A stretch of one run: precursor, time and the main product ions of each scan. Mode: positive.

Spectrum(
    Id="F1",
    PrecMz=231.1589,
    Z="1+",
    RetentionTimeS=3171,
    mz=np.array([56.9690, 68.9950, 85.0100, 94.9930, 97.0440, 101.0350, 104.9690, 119.0701, 123.0981, 133.1551, 137.1150, 140.9661, 144.0311, 146.8920, 156.8890, 161.0740, 173.1470, 175.1871, 185.1620, 189.0460, 203.2591, 213.1410]),
    i=np.array([100, 73, 32, 60, 70, 40, 31, 45, 52, 55, 63, 30, 68, 38, 35, 65, 43, 43, 61, 39, 78, 41])
)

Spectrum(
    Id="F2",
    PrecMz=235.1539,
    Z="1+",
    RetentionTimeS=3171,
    mz=np.array([54.9500, 56.9310, 81.0540, 95.0470, 101.0340, 118.0800, 119.0491, 121.0550, 123.0870, 133.0260, 147.1621, 163.0400, 175.0581, 179.1111, 189.0890, 193.0930, 207.0451, 217.2010, 218.0851]),
    i=np.array([2, 95, 3, 5, 4, 10, 4, 4, 9, 3, 3, 3, 2, 100, 2, 3, 2, 4, 3])
)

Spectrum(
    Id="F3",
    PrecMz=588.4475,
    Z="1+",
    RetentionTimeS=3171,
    mz=np.array([102.0430, 110.8460, 141.8210, 193.0551, 243.0370, 263.0381, 299.2410, 313.1541, 362.2670, 371.9331, 373.0030, 375.6510, 426.2170, 510.8060, 511.2590, 528.6690, 544.3110, 546.5300, 546.8530, 560.6700, 570.4940, 571.3630]),
    i=np.array([100, 20, 11, 27, 27, 16, 24, 10, 19, 13, 17, 16, 22, 11, 11, 18, 16, 12, 15, 10, 24, 40])
)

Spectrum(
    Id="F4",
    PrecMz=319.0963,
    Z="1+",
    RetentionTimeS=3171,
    mz=np.array([84.9170, 85.9140, 89.0701, 95.1070, 97.1190, 99.0580, 109.0440, 111.1511, 113.1420, 121.0290, 122.9861, 132.9380, 146.9251, 159.0910, 192.9790, 207.0011, 209.0120, 212.9630, 225.0950, 240.9891, 259.1690, 291.0260]),
    i=np.array([8, 10, 9, 19, 11, 100, 14, 9, 16, 67, 11, 8, 11, 10, 10, 11, 17, 14, 32, 18, 19, 24])
)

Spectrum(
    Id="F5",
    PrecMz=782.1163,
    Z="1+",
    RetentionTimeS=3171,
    mz=np.array([86.0351, 88.0390, 183.7760, 184.1001, 384.7881, 426.8110, 441.7331, 468.7171, 483.7400, 510.9081, 525.6931, 526.0670, 552.9581, 557.9610, 577.5180, 584.9351, 723.5270]),
    i=np.array([7, 28, 3, 100, 4, 3, 3, 2, 3, 5, 2, 4, 16, 3, 2, 10, 3])
)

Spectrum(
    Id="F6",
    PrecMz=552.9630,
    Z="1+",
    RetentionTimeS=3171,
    mz=np.array([221.1531, 222.0300, 222.9990, 225.0281, 227.0370, 239.1861, 239.9910, 241.0831, 242.0270, 356.6600, 357.0811, 383.8340, 384.8040, 398.8170, 425.8501, 426.8930, 468.8510, 510.9420]),
    i=np.array([2, 3, 2, 3, 2, 3, 3, 3, 2, 19, 6, 3, 100, 3, 4, 71, 42, 16])
)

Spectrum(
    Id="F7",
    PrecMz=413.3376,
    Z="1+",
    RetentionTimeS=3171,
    mz=np.array([56.9301, 71.0300, 74.0070, 83.0500, 85.1170, 101.1080, 102.0321, 110.9120, 115.0040, 119.0441, 128.9821, 135.0501, 149.1000, 236.0150, 295.2081, 307.0981, 339.1700, 355.7840, 357.4301, 357.7860, 360.2910, 395.1700]),
    i=np.array([12, 9, 4, 4, 10, 12, 100, 7, 4, 4, 9, 4, 4, 4, 4, 4, 3, 5, 12, 12, 4, 5])
)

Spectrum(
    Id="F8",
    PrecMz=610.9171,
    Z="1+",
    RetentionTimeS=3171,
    mz=np.array([72.9510, 168.1191, 220.9930, 222.0421, 239.1450, 284.7711, 285.9020, 298.9960, 299.9980, 311.3020, 355.1060, 356.1120, 379.3061, 415.1471, 415.9620, 426.4040, 436.0700, 468.6971, 469.1561, 510.9051, 514.9390, 515.8600]),
    i=np.array([10, 7, 7, 10, 21, 11, 7, 21, 13, 6, 66, 100, 11, 8, 10, 6, 6, 10, 9, 12, 11, 6])
)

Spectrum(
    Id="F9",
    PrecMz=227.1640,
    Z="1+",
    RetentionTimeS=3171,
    mz=np.array([54.9211, 56.9330, 69.0000, 83.0561, 100.0810]),
    i=np.array([100, 2, 3, 44, 3])
)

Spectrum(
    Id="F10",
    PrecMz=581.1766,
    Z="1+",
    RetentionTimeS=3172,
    mz=np.array([196.9690, 197.9540, 301.0810, 353.8690, 380.7601, 381.6560, 382.1580, 396.7590, 411.0170, 412.1630, 423.3951, 423.7591, 424.2770, 438.8330, 465.8690, 507.8110, 508.2940, 522.1680, 526.2140, 549.8500, 550.1620, 564.2700]),
    i=np.array([26, 24, 10, 29, 19, 100, 20, 13, 31, 30, 19, 64, 23, 11, 78, 43, 27, 11, 17, 20, 16, 13])
)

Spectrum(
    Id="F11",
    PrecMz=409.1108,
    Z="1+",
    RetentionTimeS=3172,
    mz=np.array([57.0220, 70.9951, 85.0260, 88.1041, 97.1011, 100.9320, 105.0930, 123.1521, 140.8500, 168.0080, 200.8000, 229.0770, 233.2311, 238.9670, 258.9661, 270.7721, 271.1050, 274.2740, 352.9091, 356.9710, 382.7041, 391.1880]),
    i=np.array([16, 14, 18, 37, 19, 14, 18, 26, 17, 28, 15, 93, 18, 21, 15, 18, 100, 16, 49, 28, 30, 16])
)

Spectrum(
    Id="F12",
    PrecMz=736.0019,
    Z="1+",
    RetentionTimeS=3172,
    mz=np.array([74.1081, 102.0920, 103.0690, 324.1330, 399.9440, 425.7631, 428.8591, 439.9790, 441.7440, 467.8151, 482.7631, 496.5851, 509.7851, 524.8810, 551.8740, 552.1920, 566.2950, 583.9970, 613.9450, 618.8430, 657.8010, 676.2211]),
    i=np.array([18, 100, 6, 4, 4, 9, 5, 6, 5, 10, 7, 6, 11, 13, 34, 9, 4, 8, 4, 4, 4, 5])
)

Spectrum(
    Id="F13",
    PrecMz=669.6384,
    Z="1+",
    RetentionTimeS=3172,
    mz=np.array([70.9440, 81.0740, 82.9550, 85.1130, 95.0830, 108.0580, 111.0360, 135.1070, 145.0271, 147.1710, 147.8980, 148.9990, 243.2561, 287.2380, 313.2120, 369.3401, 370.2270, 372.4181, 484.8191, 572.0050, 581.4440, 616.7150]),
    i=np.array([15, 19, 11, 13, 12, 11, 14, 13, 14, 12, 18, 12, 12, 20, 13, 100, 54, 19, 15, 16, 17, 13])
)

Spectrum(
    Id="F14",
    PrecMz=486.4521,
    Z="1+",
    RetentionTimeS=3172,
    mz=np.array([60.0131, 88.1100, 102.0600, 103.1371, 123.1380, 183.9310, 203.2180, 211.0281, 275.3100, 345.1440, 357.6870, 358.7790, 360.2990, 374.3680, 374.8760, 381.6931, 386.7261, 392.8160, 403.0521, 408.8411, 426.3040, 456.5230]),
    i=np.array([99, 100, 72, 8, 10, 6, 8, 9, 6, 6, 17, 13, 6, 10, 15, 11, 11, 6, 9, 12, 7, 7])
)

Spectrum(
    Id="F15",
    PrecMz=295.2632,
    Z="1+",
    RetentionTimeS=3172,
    mz=np.array([56.9761, 72.9791, 91.0871, 221.1370, 224.9940, 227.0870]),
    i=np.array([6, 21, 23, 3, 100, 17])
)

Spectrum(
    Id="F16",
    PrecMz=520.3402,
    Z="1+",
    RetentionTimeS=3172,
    mz=np.array([72.8951, 73.9800, 88.0350, 104.0731, 145.0710, 148.9070, 159.0310, 166.9300, 184.0421, 239.2671, 256.1470, 299.0450, 299.9131, 325.9720, 346.1610, 359.7371, 360.0811, 383.2300, 404.9510, 415.0721, 416.1111, 502.3690]),
    i=np.array([7, 7, 48, 85, 9, 7, 10, 12, 100, 14, 6, 21, 11, 9, 8, 11, 11, 19, 6, 8, 25, 30])
)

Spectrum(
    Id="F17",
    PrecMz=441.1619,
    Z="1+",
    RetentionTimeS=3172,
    mz=np.array([56.9250, 58.9430, 59.9890, 74.0790, 88.1230, 98.9991, 99.9890, 117.0060, 142.0690, 174.9410, 201.2220, 243.2540, 351.9530, 353.0300, 355.9561, 357.1460, 357.7250, 358.1330, 371.6890, 381.9821, 399.7330, 400.1400]),
    i=np.array([4, 21, 11, 5, 100, 75, 20, 9, 4, 5, 4, 4, 14, 45, 9, 5, 37, 5, 40, 4, 19, 5])
)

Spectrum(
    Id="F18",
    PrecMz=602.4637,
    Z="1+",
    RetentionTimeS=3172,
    mz=np.array([81.0540, 88.0930, 102.1240, 109.0680, 264.2631, 345.8690, 384.8080, 385.3520, 399.0730, 399.7231, 412.6600, 413.0730, 427.7290, 441.9341, 454.5381, 454.9170, 469.6760, 496.7501, 511.6720, 511.9900, 567.7451, 584.4220]),
    i=np.array([11, 8, 100, 12, 8, 9, 7, 11, 8, 8, 19, 11, 13, 7, 13, 13, 17, 16, 12, 9, 7, 7])
)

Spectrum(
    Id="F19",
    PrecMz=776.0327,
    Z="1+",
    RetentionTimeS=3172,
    mz=np.array([102.0300, 356.9571, 384.6931, 385.1470, 400.9431, 426.8880, 441.7161, 468.6940, 469.0090, 483.8380, 510.9431, 514.8790, 527.0270, 542.6820, 543.0260, 552.9531, 564.9220, 578.8090, 592.0140, 605.9460, 715.9460, 716.3140]),
    i=np.array([14, 18, 33, 14, 13, 27, 23, 21, 42, 31, 100, 49, 26, 20, 36, 18, 24, 61, 18, 28, 35, 17])
)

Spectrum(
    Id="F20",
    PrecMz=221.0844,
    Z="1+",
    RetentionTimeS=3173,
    mz=np.array([56.9260, 69.0270, 73.0190, 74.9941, 81.0280, 89.1240, 90.9701, 91.9600, 93.0830, 94.9980, 97.0220, 105.0440, 107.0370, 109.0460, 121.0431, 149.0060, 163.0271, 167.2051, 177.0110, 181.0450, 205.0510, 208.9550]),
    i=np.array([4, 2, 22, 7, 2, 4, 13, 3, 9, 4, 3, 3, 3, 3, 2, 100, 3, 2, 6, 2, 2, 6])
)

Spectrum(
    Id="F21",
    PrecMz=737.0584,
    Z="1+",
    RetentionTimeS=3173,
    mz=np.array([74.0861, 88.1150, 356.8620, 398.7630, 399.6970, 400.8851, 426.8980, 442.4190, 442.7690, 468.0370, 468.8220, 483.6801, 510.9340, 512.7060, 524.8320, 525.9011, 526.4460, 552.0211, 552.9160, 584.9950, 616.7261, 658.8751]),
    i=np.array([16, 39, 15, 13, 12, 17, 39, 8, 9, 8, 55, 15, 57, 8, 13, 48, 9, 9, 100, 36, 11, 14])
)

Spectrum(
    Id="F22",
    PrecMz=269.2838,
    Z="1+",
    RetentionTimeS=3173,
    mz=np.array([54.9471, 56.9750, 68.9800, 71.0170, 81.0960, 83.0461, 84.9470, 88.0100, 96.9960, 99.0851, 111.1380, 121.0790, 123.0451, 195.0380, 213.0941, 241.0170]),
    i=np.array([32, 17, 7, 6, 9, 6, 5, 2, 6, 100, 3, 3, 3, 5, 6, 3])
)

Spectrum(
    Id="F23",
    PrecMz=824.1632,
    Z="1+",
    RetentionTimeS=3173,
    mz=np.array([101.9540, 184.2390, 274.7570, 356.7360, 411.0471, 442.6590, 451.0020, 468.6631, 500.5300, 510.9970, 524.0970, 525.9161, 550.4781, 552.0240, 552.9711, 553.3741, 554.0840, 584.9780, 606.3520, 640.6161, 653.0500, 796.5990]),
    i=np.array([21, 32, 11, 13, 11, 8, 9, 10, 19, 9, 16, 52, 15, 16, 100, 17, 10, 73, 11, 9, 9, 10])
)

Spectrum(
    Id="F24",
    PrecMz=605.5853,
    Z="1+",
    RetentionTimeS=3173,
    mz=np.array([69.0250, 71.0690, 80.9670, 83.0390, 84.9760, 95.0181, 97.0260, 102.1130, 121.0810, 122.9131, 135.1090, 253.0820, 264.2711, 299.1230, 333.3330, 346.3401, 415.9310, 429.4500, 430.4590, 541.7391, 545.5010, 570.5311]),
    i=np.array([10, 17, 15, 12, 8, 8, 27, 10, 30, 9, 9, 11, 7, 38, 8, 100, 15, 7, 8, 16, 8, 67])
)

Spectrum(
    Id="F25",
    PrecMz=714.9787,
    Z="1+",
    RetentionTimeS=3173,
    mz=np.array([120.9170, 355.8800, 383.8880, 397.3791, 399.4440, 399.9980, 424.9241, 425.7470, 466.9040, 468.0070, 482.7680, 509.8680, 512.7950, 513.4001, 513.7881, 520.7401, 535.9131, 562.0031, 563.8011, 577.9540, 591.0270, 605.0710]),
    i=np.array([41, 32, 62, 20, 30, 17, 16, 100, 22, 73, 41, 89, 16, 20, 19, 20, 27, 23, 18, 70, 21, 44])
)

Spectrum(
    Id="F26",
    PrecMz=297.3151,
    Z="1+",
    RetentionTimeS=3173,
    mz=np.array([57.0261, 69.0030, 71.0680, 72.9660, 74.9240, 81.0970, 83.0720, 85.0751, 91.0691, 93.0380, 95.0870, 97.0620, 111.0631, 120.9751, 133.0770, 225.0030, 226.0880, 227.0921, 228.8800, 229.2180, 280.8500, 282.8900]),
    i=np.array([38, 19, 12, 17, 9, 14, 15, 10, 20, 13, 9, 17, 11, 6, 7, 35, 17, 100, 9, 12, 8, 13])
)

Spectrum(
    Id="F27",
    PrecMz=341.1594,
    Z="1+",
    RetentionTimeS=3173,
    mz=np.array([54.9020, 56.9201, 69.0620, 70.9450, 73.0340, 74.0220, 85.0000, 88.1150, 92.1161, 94.9470, 97.1010, 99.0201, 100.0680, 102.0830, 154.8350, 211.8951, 239.8990, 279.3430, 285.3181, 307.2851, 325.7860, 326.1730]),
    i=np.array([9, 44, 9, 11, 100, 33, 8, 23, 27, 8, 14, 39, 31, 19, 8, 9, 9, 10, 9, 9, 15, 30])
)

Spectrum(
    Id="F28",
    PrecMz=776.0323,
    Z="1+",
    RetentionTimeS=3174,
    mz=np.array([88.0720, 102.0860, 397.7290, 400.9341, 429.1390, 443.9140, 470.7250, 486.0110, 496.7970, 498.8450, 513.0440, 516.6661, 517.9490, 528.7830, 539.9680, 545.0701, 548.8600, 580.7430, 581.1130, 581.9700, 593.7510, 604.2811]),
    i=np.array([51, 92, 20, 22, 25, 44, 21, 37, 20, 25, 100, 71, 32, 20, 20, 28, 19, 22, 36, 21, 20, 22])
)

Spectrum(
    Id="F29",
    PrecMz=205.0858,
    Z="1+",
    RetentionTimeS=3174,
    mz=np.array([57.9920, 70.9790, 79.9751, 80.9430, 88.0061, 106.0430, 107.0351, 114.9221, 119.0220, 121.9580, 129.0251, 132.0100, 133.1130, 134.9081, 136.0160, 150.0580, 157.9370, 160.0450, 164.0811, 178.0040, 187.8860, 191.0200]),
    i=np.array([18, 17, 26, 22, 48, 18, 23, 17, 31, 49, 21, 18, 47, 26, 17, 79, 16, 17, 17, 100, 38, 15])
)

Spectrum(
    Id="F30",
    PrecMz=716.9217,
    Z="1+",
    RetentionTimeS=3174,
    mz=np.array([384.8241, 385.6771, 399.7070, 400.8430, 426.0521, 427.5140, 427.8660, 468.6591, 469.8770, 483.7950, 484.6640, 494.6840, 497.9041, 511.7760, 512.1240, 520.8760, 522.7350, 543.9950, 564.8791, 579.7911, 592.8870, 607.0020]),
    i=np.array([50, 76, 40, 96, 45, 65, 84, 50, 54, 45, 83, 67, 67, 97, 82, 40, 55, 58, 100, 96, 50, 43])
)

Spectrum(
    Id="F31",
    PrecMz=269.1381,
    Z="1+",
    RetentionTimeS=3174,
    mz=np.array([57.9910, 71.0900, 81.0471, 85.0281, 86.0881, 88.0810, 95.1070, 99.0651, 100.0731, 109.0111, 111.1420, 121.0791, 136.0120, 138.1431, 153.8480, 158.1460, 185.9151, 188.1150, 209.9820, 214.0901, 224.0441, 227.9960]),
    i=np.array([13, 22, 10, 7, 6, 14, 8, 100, 48, 6, 6, 10, 5, 6, 9, 37, 5, 5, 9, 10, 5, 18])
)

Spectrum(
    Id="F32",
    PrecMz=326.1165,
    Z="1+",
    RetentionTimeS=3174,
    mz=np.array([58.9100, 71.1010, 85.0440, 86.0260, 89.0390, 97.1060, 100.1230, 121.0560, 163.9890, 165.0400, 183.0280, 185.8900, 223.9500, 240.0841, 242.0260, 265.8950, 284.1300, 308.3801, 309.0660]),
    i=np.array([37, 10, 3, 3, 6, 3, 2, 6, 2, 12, 10, 2, 2, 3, 100, 4, 9, 3, 2])
)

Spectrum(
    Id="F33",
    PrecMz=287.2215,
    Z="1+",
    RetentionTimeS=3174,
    mz=np.array([54.9240, 56.8960, 62.9590, 64.8820, 69.0010, 71.0480, 73.0131, 85.0731, 95.1110, 97.1021, 99.0370, 109.0940, 111.0950, 123.1380, 124.9890, 132.9920, 135.1680, 149.1870, 154.0141, 227.2171, 268.9081, 270.8541]),
    i=np.array([38, 33, 13, 13, 65, 18, 25, 11, 12, 13, 100, 12, 74, 22, 17, 14, 20, 23, 10, 14, 19, 17])
)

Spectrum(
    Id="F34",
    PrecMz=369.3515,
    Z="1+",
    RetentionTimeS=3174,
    mz=np.array([54.9631, 57.0050, 71.0701, 73.0490, 83.0680, 91.0780, 101.0120, 111.0760, 129.0291, 147.0331, 149.0251, 151.0440, 167.0790, 169.0960, 268.9630, 282.9840, 285.0861, 299.0031, 300.0820, 300.9740, 354.9741, 357.8300]),
    i=np.array([7, 21, 23, 42, 5, 30, 47, 87, 100, 50, 13, 6, 7, 3, 9, 3, 49, 9, 2, 13, 24, 26])
)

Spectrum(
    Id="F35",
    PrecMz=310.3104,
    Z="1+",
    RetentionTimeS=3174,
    mz=np.array([54.9210, 56.9391, 58.9041, 60.0110, 69.0411, 71.0900, 95.0601, 97.0701, 101.0930, 107.0530, 109.0130, 110.1451, 122.8770, 139.1700, 149.0830, 183.0110, 225.0010, 250.0251, 264.9980, 275.2170, 292.1840, 293.3260]),
    i=np.array([7, 23, 51, 18, 12, 9, 7, 21, 100, 4, 5, 5, 8, 5, 8, 4, 4, 10, 8, 5, 4, 5])
)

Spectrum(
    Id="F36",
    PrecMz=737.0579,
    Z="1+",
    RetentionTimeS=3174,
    mz=np.array([88.0390, 102.0920, 103.0221, 184.0471, 357.8611, 401.2041, 427.7981, 442.9900, 468.6810, 469.8021, 484.8810, 485.9930, 511.8071, 526.0441, 526.8160, 527.1670, 552.8490, 554.1460, 555.2911, 585.9280, 614.9540, 659.7730]),
    i=np.array([12, 100, 3, 7, 7, 6, 6, 4, 4, 5, 5, 4, 5, 6, 5, 4, 5, 19, 5, 4, 4, 5])
)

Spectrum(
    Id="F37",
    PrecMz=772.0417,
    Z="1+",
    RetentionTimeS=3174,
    mz=np.array([148.9600, 166.9050, 183.8810, 221.1280, 222.1280, 224.9820, 239.2250, 240.1161, 295.1700, 296.0811, 298.8240, 300.1050, 370.1130, 423.7190, 438.8700, 465.9620, 480.8781, 507.9010, 522.9160, 539.8400, 549.8900, 588.7510]),
    i=np.array([46, 22, 16, 100, 24, 41, 64, 38, 35, 22, 73, 42, 45, 28, 20, 61, 24, 58, 25, 45, 27, 16])
)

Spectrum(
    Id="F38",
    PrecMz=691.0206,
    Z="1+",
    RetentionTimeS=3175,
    mz=np.array([352.6950, 356.8181, 369.1890, 398.9590, 412.8740, 422.8081, 464.7830, 497.7231, 507.0051, 512.2000, 521.8470, 524.9210, 539.0471, 539.8450, 548.9161, 553.9590, 567.0640, 581.1730, 603.6891, 617.2610, 673.3571, 677.8770]),
    i=np.array([18, 26, 25, 17, 27, 37, 38, 15, 32, 24, 37, 12, 17, 22, 100, 18, 26, 46, 24, 14, 23, 13])
)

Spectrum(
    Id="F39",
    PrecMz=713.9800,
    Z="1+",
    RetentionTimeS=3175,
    mz=np.array([356.8980, 400.8140, 426.7030, 427.1030, 441.8520, 467.7480, 468.8170, 472.8200, 483.0190, 483.8300, 494.8270, 510.9330, 514.6610, 515.0341, 521.4790, 521.8170, 542.9951, 563.7950, 564.8080, 578.8500, 592.0601, 606.0800]),
    i=np.array([15, 16, 51, 20, 45, 15, 56, 13, 14, 44, 15, 100, 25, 12, 15, 20, 41, 22, 11, 54, 15, 61])
)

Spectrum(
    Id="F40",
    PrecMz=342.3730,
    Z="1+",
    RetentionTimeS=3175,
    mz=np.array([57.9970, 68.9670, 71.0430, 72.9550, 73.9891, 83.1140, 92.1010, 98.9930, 100.0460, 102.0530, 109.0241, 112.0060, 120.8471, 125.0540, 157.1100, 172.9550, 187.8821, 221.1640, 280.8990, 288.8271, 300.0451, 325.0950]),
    i=np.array([13, 11, 48, 29, 23, 19, 22, 100, 59, 59, 13, 10, 23, 22, 10, 10, 16, 12, 10, 22, 18, 12])
)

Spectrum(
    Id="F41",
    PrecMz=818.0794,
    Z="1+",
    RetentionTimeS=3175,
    mz=np.array([184.0390, 355.0261, 384.3130, 384.7350, 399.7001, 429.0490, 468.8020, 484.0001, 484.6820, 499.9101, 510.9491, 525.7310, 527.3041, 535.8881, 536.9631, 538.0680, 552.9380, 584.8350, 729.1400, 758.1820, 758.9940, 800.4221]),
    i=np.array([67, 9, 13, 36, 21, 9, 26, 17, 13, 10, 32, 27, 12, 18, 11, 9, 100, 37, 10, 10, 10, 12])
)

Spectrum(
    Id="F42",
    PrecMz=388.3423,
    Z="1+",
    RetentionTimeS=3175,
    mz=np.array([71.1040, 72.9560, 74.0190, 91.0880, 92.0340, 98.9390, 101.1020, 102.0390, 111.0010, 129.1470, 146.9340, 148.9210, 223.0530, 225.9551, 227.0320, 228.0900, 241.1741, 241.8310, 282.2361, 285.0040, 355.0620, 388.3460]),
    i=np.array([11, 5, 5, 8, 3, 3, 19, 3, 58, 100, 54, 3, 4, 6, 7, 6, 6, 6, 3, 7, 20, 9])
)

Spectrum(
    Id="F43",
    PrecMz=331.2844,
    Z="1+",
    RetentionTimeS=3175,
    mz=np.array([54.9640, 56.9971, 70.9660, 80.9510, 82.9740, 85.0680, 91.0800, 92.1190, 94.9531, 99.0411, 108.1230, 109.1160, 116.9540, 137.1711, 148.9770, 176.9431, 228.9270, 241.9291, 270.8140, 271.1460, 288.9431, 313.2080]),
    i=np.array([8, 19, 17, 12, 10, 13, 13, 12, 6, 100, 16, 13, 11, 12, 12, 7, 17, 10, 9, 17, 9, 18])
)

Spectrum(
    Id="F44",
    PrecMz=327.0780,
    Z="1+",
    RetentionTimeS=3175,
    mz=np.array([57.0361, 70.9111, 73.0050, 85.9451, 88.0760, 91.0530, 98.9831, 102.0510, 152.9551, 167.0251, 189.0700, 221.0540, 225.0690, 226.0171, 226.8860, 228.8780, 230.1771, 233.9421, 238.1810, 239.1290, 265.2780, 311.2131]),
    i=np.array([6, 4, 7, 3, 6, 8, 15, 9, 6, 2, 2, 93, 38, 3, 9, 3, 2, 3, 4, 100, 2, 2])
)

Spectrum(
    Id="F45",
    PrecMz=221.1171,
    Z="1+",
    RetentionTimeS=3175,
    mz=np.array([55.0180, 56.9450, 73.0620, 74.0060, 74.9640, 75.9860, 82.0820, 87.0110, 90.9790, 92.0090, 105.0450, 117.1180, 134.0821, 148.1800, 152.1570, 161.9821, 165.9810, 178.8720, 179.9791, 204.0870, 207.1750, 208.0120]),
    i=np.array([3, 6, 99, 55, 4, 3, 3, 6, 100, 64, 3, 3, 5, 8, 9, 5, 7, 5, 9, 5, 4, 4])
)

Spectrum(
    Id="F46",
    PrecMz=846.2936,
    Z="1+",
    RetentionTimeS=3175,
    mz=np.array([148.8311, 166.9790, 182.0480, 221.1271, 224.9580, 226.9760, 239.1090, 286.3231, 288.3420, 295.0110, 298.7860, 299.0980, 312.9910, 321.2770, 358.8740, 384.9050, 600.4321, 651.9830, 786.3790, 793.6730, 796.5000, 811.1730]),
    i=np.array([25, 12, 12, 31, 36, 22, 100, 27, 12, 31, 17, 35, 19, 11, 13, 11, 12, 12, 14, 15, 15, 12])
)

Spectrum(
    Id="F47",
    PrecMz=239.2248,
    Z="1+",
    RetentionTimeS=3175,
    mz=np.array([54.9461, 56.9631, 58.9420, 59.9340, 73.0360, 81.0230, 89.0610, 91.0090, 95.0980, 97.1210, 105.0631, 109.0420, 119.0690, 121.0660, 133.1601, 135.1430, 137.1110, 163.1900, 183.1680, 197.0770, 211.0910, 221.1070]),
    i=np.array([7, 33, 14, 9, 34, 16, 43, 56, 18, 7, 40, 9, 8, 7, 12, 8, 7, 7, 8, 11, 11, 100])
)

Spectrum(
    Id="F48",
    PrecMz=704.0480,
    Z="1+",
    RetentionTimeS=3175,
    mz=np.array([183.9300, 227.2100, 229.1100, 385.0140, 391.2690, 399.4880, 410.2290, 412.0150, 414.9630, 426.8400, 455.5460, 468.6931, 497.0140, 510.6600, 511.1750, 525.8281, 542.8630, 553.1240, 561.5810, 621.0490, 626.0470, 668.9820]),
    i=np.array([70, 16, 16, 26, 21, 17, 16, 16, 15, 58, 15, 18, 17, 25, 40, 47, 21, 100, 41, 44, 23, 22])
)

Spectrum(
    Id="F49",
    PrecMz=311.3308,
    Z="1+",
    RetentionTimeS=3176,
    mz=np.array([55.0110, 56.9870, 69.0800, 71.0580, 73.0170, 82.9960, 90.9911, 97.0330, 101.0101, 221.0701, 225.0830, 226.9530, 228.9391, 238.2360, 239.0170, 251.1631, 294.0490]),
    i=np.array([2, 8, 4, 6, 21, 4, 16, 4, 3, 84, 40, 7, 2, 7, 100, 2, 2])
)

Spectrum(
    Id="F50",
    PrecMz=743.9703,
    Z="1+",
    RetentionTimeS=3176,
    mz=np.array([355.0850, 384.8141, 399.6650, 400.6670, 413.0010, 426.4410, 427.3760, 427.8330, 428.8501, 453.9440, 454.7950, 468.7851, 469.9540, 470.6851, 484.8421, 496.8370, 511.8520, 525.8890, 538.9741, 578.8041, 620.8821, 701.9380]),
    i=np.array([6, 10, 7, 10, 20, 7, 5, 21, 5, 6, 29, 11, 16, 5, 7, 45, 69, 16, 93, 19, 100, 5])
)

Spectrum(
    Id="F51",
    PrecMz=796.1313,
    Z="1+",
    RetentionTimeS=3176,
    mz=np.array([102.0571, 184.0230, 399.6790, 468.9870, 511.0530, 525.0790, 552.9290, 553.3740, 585.0460, 653.3440]),
    i=np.array([100, 11, 2, 2, 8, 2, 15, 3, 10, 2])
)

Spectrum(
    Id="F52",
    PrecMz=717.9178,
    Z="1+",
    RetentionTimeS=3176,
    mz=np.array([356.8820, 386.6810, 401.4880, 428.8971, 442.6640, 443.8450, 470.9080, 484.8961, 485.6830, 495.6850, 495.9990, 498.8430, 512.9080, 516.8701, 523.6880, 524.0781, 544.8850, 565.8340, 566.5920, 581.0291, 594.0210, 608.0220]),
    i=np.array([22, 30, 41, 35, 22, 28, 83, 48, 34, 17, 23, 25, 90, 26, 100, 32, 22, 60, 20, 35, 36, 35])
)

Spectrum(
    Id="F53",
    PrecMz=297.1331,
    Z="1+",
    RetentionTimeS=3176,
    mz=np.array([54.9250, 57.0370, 69.0680, 71.0450, 72.9651, 81.0451, 84.9840, 91.0550, 92.0210, 92.9911, 97.0751, 123.0951, 133.0310, 199.0230, 225.0650, 225.8600, 226.2670, 227.0350, 228.9550, 279.1951, 281.0570, 282.9491]),
    i=np.array([38, 24, 10, 8, 30, 25, 8, 25, 6, 6, 9, 6, 6, 5, 40, 8, 8, 100, 18, 5, 13, 20])
)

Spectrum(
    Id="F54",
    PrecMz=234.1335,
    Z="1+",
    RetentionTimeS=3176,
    mz=np.array([42.9141, 44.9160, 54.9871, 57.0270, 59.0901, 66.9070, 82.9660, 84.8840, 98.9901, 101.0561, 111.0550, 129.0000, 131.1510, 146.9980, 149.9610, 155.0181, 173.0220, 174.0361, 178.1220, 199.1990, 217.1331, 217.8121]),
    i=np.array([7, 16, 18, 9, 4, 4, 13, 5, 5, 12, 45, 8, 4, 8, 5, 72, 83, 4, 5, 11, 100, 5])
)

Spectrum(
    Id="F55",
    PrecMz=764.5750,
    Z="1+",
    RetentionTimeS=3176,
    mz=np.array([86.0400, 102.1241, 103.1000, 195.0960, 488.7581, 500.1430, 623.5840, 624.5650, 747.5590]),
    i=np.array([2, 100, 25, 3, 2, 2, 3, 7, 5])
)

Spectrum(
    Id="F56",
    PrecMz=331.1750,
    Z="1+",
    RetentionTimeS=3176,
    mz=np.array([54.9320, 56.9910, 69.0451, 71.0710, 81.0300, 83.0921, 91.1031, 95.0250, 98.9680, 100.9720, 107.9970, 109.0230, 117.1230, 148.9530, 161.0050, 175.0800, 177.0240, 227.1760, 229.0260, 270.8170, 271.1190, 313.2240]),
    i=np.array([10, 10, 5, 7, 10, 6, 12, 8, 100, 5, 5, 8, 7, 7, 5, 7, 7, 5, 17, 7, 8, 6])
)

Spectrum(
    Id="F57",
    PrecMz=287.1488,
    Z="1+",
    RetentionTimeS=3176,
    mz=np.array([55.0260, 57.0080, 62.9710, 69.0760, 71.0480, 81.0310, 93.1241, 99.1000, 108.9830, 117.0631, 124.9491, 147.0860, 149.1611, 160.9670, 162.8170, 163.1800, 173.0810, 175.0031, 176.9430, 227.1961, 244.9920, 269.2350]),
    i=np.array([17, 17, 13, 38, 11, 9, 10, 100, 8, 15, 18, 11, 11, 7, 7, 11, 8, 8, 7, 8, 7, 9])
)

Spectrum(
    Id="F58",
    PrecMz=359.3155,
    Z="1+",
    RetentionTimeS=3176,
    mz=np.array([56.9111, 68.9930, 70.9431, 81.1030, 85.0871, 91.0230, 95.0331, 97.0830, 99.0581, 100.0080, 109.1100, 177.1020, 225.9310, 268.8790, 269.2760, 270.1560, 341.2330]),
    i=np.array([8, 2, 3, 5, 6, 3, 3, 5, 100, 35, 3, 3, 5, 3, 3, 18, 7])
)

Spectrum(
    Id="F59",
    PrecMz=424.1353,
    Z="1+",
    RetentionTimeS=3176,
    mz=np.array([84.9720, 89.0350, 98.9590, 101.1030, 120.9160, 133.1371, 147.1790, 188.1520, 209.9170, 239.2450, 251.9530, 321.0300, 325.7140, 342.2101, 352.0121, 354.1900, 355.7751, 381.7061, 382.6650, 407.2341]),
    i=np.array([3, 13, 100, 6, 5, 2, 2, 2, 3, 4, 2, 3, 3, 2, 9, 8, 5, 8, 2, 7])
)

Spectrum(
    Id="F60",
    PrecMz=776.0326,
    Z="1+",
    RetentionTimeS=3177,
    mz=np.array([88.0430, 217.9821, 358.6541, 384.8371, 387.6880, 397.8530, 429.4780, 470.9810, 471.8820, 514.0051, 516.0300, 528.9641, 529.6540, 539.7190, 545.6201, 549.8931, 555.8411, 581.6450, 582.0230, 594.8060, 718.2410, 718.8720]),
    i=np.array([56, 22, 28, 29, 54, 24, 22, 35, 45, 39, 24, 32, 23, 25, 54, 62, 36, 28, 62, 52, 22, 100])
)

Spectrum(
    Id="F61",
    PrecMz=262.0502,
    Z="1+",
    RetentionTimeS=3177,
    mz=np.array([56.9241, 69.0310, 70.9921, 84.0590, 87.9810, 99.1150, 110.0760, 114.9061, 142.9440, 156.9221, 159.0410, 159.9080, 160.8950, 171.1611, 174.0260, 177.9081, 188.8441, 189.9920, 205.9420, 209.1931, 218.0590, 219.9470]),
    i=np.array([8, 9, 6, 5, 11, 91, 7, 15, 8, 7, 8, 33, 11, 8, 23, 100, 8, 6, 12, 12, 34, 17])
)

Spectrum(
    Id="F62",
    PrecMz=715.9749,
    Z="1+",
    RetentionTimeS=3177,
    mz=np.array([384.8481, 385.7000, 386.0320, 399.7510, 400.7340, 426.8231, 427.7610, 442.7470, 469.8181, 483.8340, 484.7840, 496.8580, 510.7910, 511.8980, 515.8700, 522.7441, 537.8201, 543.9020, 564.9520, 579.9630, 592.9451, 607.0490]),
    i=np.array([22, 36, 28, 18, 28, 27, 81, 18, 50, 22, 33, 19, 28, 100, 23, 41, 23, 36, 49, 44, 30, 40])
)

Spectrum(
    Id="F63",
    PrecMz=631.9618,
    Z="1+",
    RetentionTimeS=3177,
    mz=np.array([123.1631, 354.1630, 356.7421, 357.7210, 358.1010, 372.4260, 372.9621, 381.7510, 382.8670, 397.6851, 399.0291, 399.7130, 400.0350, 414.7880, 423.7801, 438.7671, 439.8581, 465.8070, 483.8851, 507.8911, 522.0051, 549.8400]),
    i=np.array([24, 24, 97, 74, 38, 29, 72, 56, 33, 45, 23, 62, 44, 28, 100, 29, 25, 35, 28, 67, 32, 76])
)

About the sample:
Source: Homo sapiens
Mass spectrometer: Orbitrap Eclipse
Preparation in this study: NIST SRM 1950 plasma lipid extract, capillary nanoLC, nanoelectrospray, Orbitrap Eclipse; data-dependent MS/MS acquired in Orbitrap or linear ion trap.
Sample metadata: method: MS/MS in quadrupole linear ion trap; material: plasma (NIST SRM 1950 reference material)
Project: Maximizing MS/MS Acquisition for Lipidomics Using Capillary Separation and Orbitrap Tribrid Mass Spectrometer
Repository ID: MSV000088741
